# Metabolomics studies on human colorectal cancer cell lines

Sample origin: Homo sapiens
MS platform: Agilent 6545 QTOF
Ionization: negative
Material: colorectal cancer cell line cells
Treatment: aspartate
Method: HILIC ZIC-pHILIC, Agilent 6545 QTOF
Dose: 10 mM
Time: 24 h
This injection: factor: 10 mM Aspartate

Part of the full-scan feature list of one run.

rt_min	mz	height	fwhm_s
17.40	132.045	3.4e5	20
17.40	88.041	1.3e5	20
17.40	115.004	2.6e4	19
17.40	1045.005	1.1e4	28
17.42	88.052	6.8e4	20
17.42	287.048	1.5e4	14
17.46	297.971	1.0e4	19
17.49	606.073	7.5e4	20
17.49	628.054	1.2e4	20
17.50	154.012	1.3e4	20
17.69	117.033	1.7e4	18
17.69	147.030	1.1e4	24
17.74	214.048	1.9e4	20
17.74	214.066	1.0e4	18
17.75	117.019	3.5e4	17
17.86	400.867	1.2e4	73
17.90	188.939	1.6e4	99
17.99	122.968	2.1e4	92
18.01	294.903	1.4e4	93
18.01	334.895	1.1e4	90
18.04	104.035	7.5e4	21
18.05	104.048	3.6e4	21
18.11	228.931	1.3e4	101
18.17	122.982	1.0e4	89
18.48	505.987	2.8e4	19
18.48	506.013	1.4e4	14
18.70	115.016	4.9e4	20
18.72	133.014	6.5e5	15
18.72	133.028	2.4e5	19
18.72	115.004	1.0e5	20
18.72	89.037	1.3e4	19
18.72	71.024	1.1e4	19
18.73	71.014	2.1e4	20
18.74	89.024	2.5e4	20
19.35	232.943	2.5e4	70
19.35	136.937	2.4e4	79
19.36	232.924	4.9e4	71
19.36	154.962	4.8e4	80
19.38	292.891	1.1e4	56
19.42	172.958	1.5e5	80
19.42	172.973	7.7e4	78
19.42	173.957	1.8e4	76
19.44	174.957	1.2e4	71
19.46	154.947	9.1e4	80
19.49	136.951	1.2e4	74
19.52	155.947	1.1e4	71
19.52	173.974	9.9e3	68
19.62	161.045	1.8e4	22
19.62	61.989	1.1e4	37
19.63	180.059	2.5e4	22
19.67	179.071	1.9e5	22
19.68	179.056	3.7e5	22
19.71	180.075	1.5e4	20
19.71	87.009	1.1e4	21
19.95	154.062	1.2e4	174
19.97	249.993	5.0e4	68
20.30	220.887	1.1e4	119
20.48	60.994	3.4e4	101
20.50	160.949	2.4e4	87
20.61	61.003	1.7e4	103
20.66	160.965	1.2e4	88
20.67	236.860	1.5e4	73
20.77	191.019	4.5e4	20
20.77	191.037	2.2e4	20
21.00	116.959	1.3e4	91
21.59	249.027	3.7e5	6
21.73	249.027	3.6e5	7
21.94	249.027	3.6e5	5
21.94	249.993	5.0e4	143
22.22	249.022	4.4e5	46
22.65	352.076	1.3e4	121
23.00	173.974	1.1e4	162
23.04	154.947	1.1e5	169
23.06	292.891	1.7e4	133
23.10	154.962	5.9e4	168
23.12	310.902	9.7e3	122
23.26	136.951	1.5e4	158
23.27	172.973	9.9e4	166
23.27	233.924	9.7e3	147
23.32	288.949	1.0e4	132
23.33	173.957	2.3e4	162
23.37	172.958	2.0e5	167
23.37	155.947	1.4e4	151
23.40	174.957	1.6e4	162
23.40	198.954	1.2e4	582
23.42	232.943	3.0e4	150
23.43	136.937	2.9e4	162
23.58	232.924	5.8e4	149
24.14	350.860	1.2e4	53
24.15	195.922	2.6e4	62
24.20	272.903	3.3e4	63
24.21	99.938	1.2e4	60
24.22	99.926	2.1e4	60
24.22	117.928	1.6e4	56
24.23	116.928	1.3e5	56
24.23	272.882	6.6e4	64
24.23	116.941	6.4e4	56
24.24	192.911	1.7e4	64
24.28	195.905	5.1e4	65
24.28	176.895	4.1e4	64
24.29	194.905	3.2e5	65
24.30	194.922	1.6e5	62
24.30	196.906	2.6e4	61
24.31	273.883	1.6e4	64
24.32	176.912	2.0e4	65
25.00	435.105	1.2e4	9
25.46	407.924	2.0e4	5
25.48	435.105	1.2e4	30
25.54	388.913	9.9e3	49
25.83	435.106	1.3e4	9
25.85	388.912	1.0e4	14
25.90	328.923	2.6e4	154
25.97	191.019	1.2e4	145
25.98	328.944	1.2e4	153
26.07	435.105	1.4e4	10
26.28	388.912	1.3e4	32
26.33	484.903	5.0e4	64
26.38	198.954	1.0e4	4
26.51	588.852	1.1e4	115
26.52	484.903	5.0e4	12
26.55	388.890	2.6e4	167
26.56	232.928	1.0e4	53
26.63	198.954	9.8e3	5
26.74	435.105	2.0e4	31
26.96	252.034	1.9e4	187
27.12	388.912	1.4e4	83
27.14	484.903	5.2e4	12
27.34	486.900	1.2e4	5
27.40	406.922	1.4e5	172
27.41	406.900	2.8e5	174
27.41	484.878	1.1e5	146
27.41	562.856	3.0e4	118
27.42	484.903	5.5e4	37
27.44	252.014	3.8e4	191
27.44	436.086	1.1e4	166
27.45	408.901	4.5e4	176
27.45	466.867	1.5e4	141
27.47	417.095	1.0e4	16
27.52	435.105	2.1e4	52
27.53	563.856	1.0e4	112
27.69	435.082	4.0e4	197
27.77	239.139	1.7e4	125
27.78	237.143	2.4e4	103
27.79	411.089	2.4e4	72
27.80	417.095	1.1e4	9
27.89	237.124	4.9e4	103
27.92	435.105	1.6e4	12
27.95	417.095	9.9e3	12
28.33	156.946	1.0e4	52
28.53	174.957	1.9e4	53
28.56	172.958	2.5e5	48
28.56	172.973	1.3e5	47
28.56	154.962	7.0e4	49
28.56	173.957	2.8e4	48
28.56	155.947	1.5e4	48
28.57	136.951	1.8e4	48
28.59	154.947	1.3e5	49
28.59	136.937	3.5e4	53
28.60	173.974	1.5e4	47
28.71	194.905	1.1e5	4
28.71	188.035	6.7e4	3
28.71	194.922	5.4e4	4
28.71	188.051	3.6e4	3
28.71	170.997	2.1e4	5
28.71	288.974	2.0e4	5
28.71	223.170	1.8e4	5
28.71	195.905	1.8e4	4
28.71	116.928	1.8e4	3
28.71	267.159	1.4e4	4
28.71	176.895	1.2e4	4
28.71	171.012	1.1e4	5
28.71	362.000	1.0e4	3
28.71	467.138	9.9e3	5
28.71	93.034	9.9e3	3
28.72	406.900	7.5e4	3
28.72	144.045	6.5e4	4
28.72	484.878	5.0e4	5
28.72	272.882	3.6e4	5
28.72	406.924	3.6e4	3
28.72	144.060	3.1e4	4
28.72	230.986	2.3e4	5
28.72	238.978	2.0e4	4
28.72	272.902	1.9e4	5
28.72	130.992	1.4e4	5
28.72	180.989	1.3e4	5
28.72	293.175	1.2e4	9
28.72	188.981	1.1e4	4
28.72	338.971	1.1e4	5
28.72	238.996	1.0e4	5
28.72	240.160	9.7e3	7
28.73	484.901	2.4e4	5
28.73	562.857	2.4e4	5
28.73	231.005	1.0e4	5
28.74	94.981	3.1e5	46
28.74	336.897	2.5e5	5
28.74	474.840	2.1e5	5
28.74	396.863	2.1e5	5
28.74	94.993	1.7e5	6
28.74	336.917	1.3e5	5
28.74	414.877	1.2e5	5
